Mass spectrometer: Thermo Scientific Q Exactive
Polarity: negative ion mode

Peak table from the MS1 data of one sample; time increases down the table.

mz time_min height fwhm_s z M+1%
573.016 14.38 5.5e5 8 - -
730.928 14.38 5.1e5 15 - -
923.099 14.38 5.0e5 7 - -
509.946 14.38 4.9e5 10 - -
440.872 14.38 4.9e5 7 - -
732.014 14.38 4.8e5 12 - -
160.962 14.38 4.5e5 12 - -
562.026 14.38 4.3e5 11 - -
674.454 14.38 3.8e5 14 - -
358.869 14.38 3.8e5 9 - -
692.931 14.38 3.5e5 7 - -
302.902 14.38 3.4e5 9 - -
439.524 14.38 3.3e5 7 - -
629.947 14.38 3.3e5 9 - -
938.896 14.38 3.1e5 11 - -
812.847 14.38 3.0e5 8 - -
255.233 14.38 2.9e5 7 - -
684.990 14.38 2.8e5 5 - -
643.987 14.38 2.6e5 12 - -
336.887 14.38 2.5e5 9 - -
849.940 14.38 2.3e5 14 - -
768.884 14.38 1.6e5 8 - -
398.522 14.38 1.5e5 7 - -
80.963 14.38 1.5e5 14 - -
259.022 14.38 1.4e5 15 - -
592.451 14.38 1.2e5 13 - -
662.962 14.40 9.5e5 16 - -
569.927 14.40 8.8e5 9 - -
715.958 14.40 8.0e5 19 - -
774.892 14.40 7.2e5 13 - -
708.946 14.40 6.7e5 12 - -
648.925 14.40 6.4e5 14 - -
457.955 14.40 5.9e5 11 - -
633.955 14.40 5.8e5 13 - -
124.001 14.40 5.7e5 45 - -
703.963 14.40 5.6e5 11 - -
834.912 14.40 5.3e5 16 - -
856.895 14.40 5.3e5 13 - -
812.931 14.40 5.1e5 11 - -
424.981 14.40 4.9e5 18 - -
487.923 14.40 4.6e5 12 - -
558.935 14.40 4.6e5 12 - -
581.460 14.40 4.5e5 17 - -
614.019 14.40 4.3e5 9 - -
612.973 14.40 4.3e5 12 - -
468.447 14.40 4.3e5 9 - -
633.453 14.40 4.1e5 9 - -
655.020 14.40 3.8e5 11 - -
563.471 14.40 3.5e5 16 - -
280.921 14.40 3.2e5 9 - -
128.004 14.40 3.1e5 16 - -
655.063 14.40 3.1e5 5 - -
673.455 14.40 3.0e5 13 - -
797.459 14.40 3.0e5 11 - -
703.923 14.40 2.7e5 12 - -
268.942 14.40 2.6e5 7 - -
640.939 14.40 2.5e5 14 - -
418.890 14.40 1.6e5 9 - -
252.490 14.40 1.6e5 9 - -
804.944 14.40 1.5e5 15 - -
774.937 14.40 1.4e5 11 - -
918.951 14.43 4.5e5 13 1 79
961.963 14.43 4.4e5 11 - -
744.964 14.43 3.9e5 11 - -
155.032 14.43 3.1e5 35 - -
292.003 14.43 1.5e5 28 - -
362.981 14.45 8.8e5 54 - -
591.950 14.45 6.6e5 17 - -
517.934 14.45 4.7e5 8 - -
775.977 14.45 3.3e5 12 - -
798.001 14.45 1.7e5 15 - -
722.939 14.45 1.5e5 11 - -
487.964 14.45 1.3e5 19 - -
118.969 14.47 9.1e5 5 - -
836.948 14.47 5.1e5 15 - -
651.929 14.47 5.1e5 13 - -
779.959 14.47 4.9e5 9 - -
663.463 14.47 4.9e5 14 - -
304.939 14.47 4.6e5 12 - -
529.985 14.47 3.7e5 15 - -
664.970 14.47 3.6e5 8 - -
282.804 14.47 3.1e5 18 - -
651.009 14.47 3.0e5 25 - -
582.965 14.47 3.0e5 13 - -
209.999 14.47 2.9e5 15 - -
340.916 14.47 1.7e5 13 - -
476.932 14.47 1.5e5 16 - -
857.970 14.47 1.5e5 16 - -
562.971 14.49 8.9e5 25 - -
856.977 14.49 8.1e5 17 - -
849.980 14.49 7.7e5 39 - -
727.477 14.49 6.9e5 12 - -
810.022 14.49 5.9e5 9 - -
837.958 14.49 5.9e5 20 - -
698.499 14.49 4.6e5 18 - -
488.983 14.49 4.6e5 12 - -
622.462 14.49 4.4e5 7 - -
178.895 14.49 3.9e5 18 - -
754.945 14.49 3.6e5 12 - -
756.457 14.49 3.5e5 7 - -
734.956 14.49 3.5e5 8 - -
364.736 14.49 2.7e5 12 - -
143.023 14.52 7.9e5 61 - -
715.497 14.52 6.5e5 7 - -
686.477 14.52 6.2e5 12 - -
890.981 14.52 5.9e5 23 - -
521.968 14.52 5.6e5 12 - -
570.986 14.52 5.5e5 8 - -
604.473 14.52 4.9e5 8 - -
820.961 14.52 4.4e5 11 2 77
633.494 14.52 4.0e5 17 - -
608.989 14.52 3.7e5 9 - -
569.006 14.52 3.6e5 9 - -
977.020 14.52 3.5e5 8 - -
733.932 14.52 3.0e5 12 - -
722.983 14.52 3.0e5 9 - -
814.017 14.52 1.7e5 19 - -
265.074 14.52 1.6e5 27 - -
844.961 14.52 1.5e5 9 - -
388.272 14.52 1.4e5 16 - -
224.130 14.52 1.1e5 16 - -
468.706 14.54 9.0e5 11 - -
209.004 14.54 7.9e5 60 - -
550.622 14.54 5.3e5 9 - -
623.968 14.54 5.2e5 13 - -
895.016 14.54 4.8e5 16 - -
632.526 14.54 2.9e5 11 - -
816.965 14.54 1.4e5 5 - -
879.502 14.56 4.3e5 14 - -
850.482 14.56 4.1e5 16 - -
931.982 14.56 3.8e5 20 - -
972.982 14.56 3.5e5 15 - -
768.981 14.56 2.6e5 18 - -
961.504 14.56 1.7e5 11 - -
861.960 14.58 4.1e5 16 - -
697.955 14.58 3.3e5 14 - -
902.961 14.58 3.1e5 25 - -
97.026 14.58 1.8e5 49 - -
387.785 14.58 1.5e5 28 - -
551.451 14.60 5.2e5 7 - -
920.085 14.60 3.9e5 11 - -
823.006 14.60 3.9e5 20 - -
101.060 14.60 3.1e5 12 - -
488.088 14.60 3.0e5 7 - -
97.000 14.60 3.0e5 11 - -
122.985 14.63 6.6e5 9 - -
674.496 14.63 5.9e5 21 - -
570.091 14.63 5.4e5 9 - -
115.040 14.63 5.2e5 7 - -
444.041 14.63 3.1e5 5 - -
673.027 14.63 1.6e5 42 - -
141.066 14.65 5.9e5 32 - -
701.022 14.65 3.6e5 20 - -
286.991 14.65 3.1e5 7 - -
227.087 14.65 2.9e5 34 - -
686.977 14.65 2.8e5 15 - -
838.083 14.67 7.1e5 11 - -
444.984 14.67 6.3e5 34 - -
563.012 14.67 4.6e5 12 - -
388.272 14.67 1.8e5 25 - -
171.139 14.67 1.5e5 12 - -
472.003 14.67 1.5e5 9 - -
508.963 14.67 1.1e5 7 - -
308.030 14.69 6.2e5 46 - -
744.513 14.69 4.0e5 11 - -
633.537 14.69 3.6e5 8 - -
903.505 14.69 3.5e5 23 - -
709.978 14.69 2.9e5 14 - -
944.507 14.69 1.6e5 9 - -
115.076 14.69 1.5e5 23 - -
769.021 14.71 5.4e5 11 - -
944.006 14.71 5.3e5 20 - -
768.480 14.71 4.8e5 9 - -
659.001 14.71 4.1e5 13 - -
209.999 14.71 3.1e5 28 - -
809.981 14.71 3.0e5 12 - -
635.013 14.74 5.9e5 16 - -
750.979 14.74 4.3e5 8 - -
921.046 14.76 8.8e5 18 - -
919.999 14.76 8.4e5 15 - -
469.363 14.76 7.1e5 11 - -
616.496 14.76 6.2e5 12 - -
82.003 14.76 5.2e5 17 - -
905.010 14.76 3.8e5 12 - -
962.548 14.76 3.1e5 13 - -
203.032 14.76 1.6e5 13 - -
387.783 14.76 1.5e5 12 - -
668.975 14.76 1.4e5 7 - -
550.611 14.78 6.4e5 17 - -
703.010 14.78 5.6e5 20 - -
551.438 14.80 7.2e5 17 - -
636.042 14.80 6.0e5 27 - -
851.025 14.80 5.6e5 24 - -
690.992 14.80 3.0e5 16 - -
292.003 14.80 2.7e5 9 - -
949.520 14.80 1.8e5 7 - -
715.641 14.80 1.6e5 15 - -
810.023 14.83 7.7e5 7 - -
785.013 14.83 7.1e5 20 - -
662.009 14.83 5.6e5 17 - -
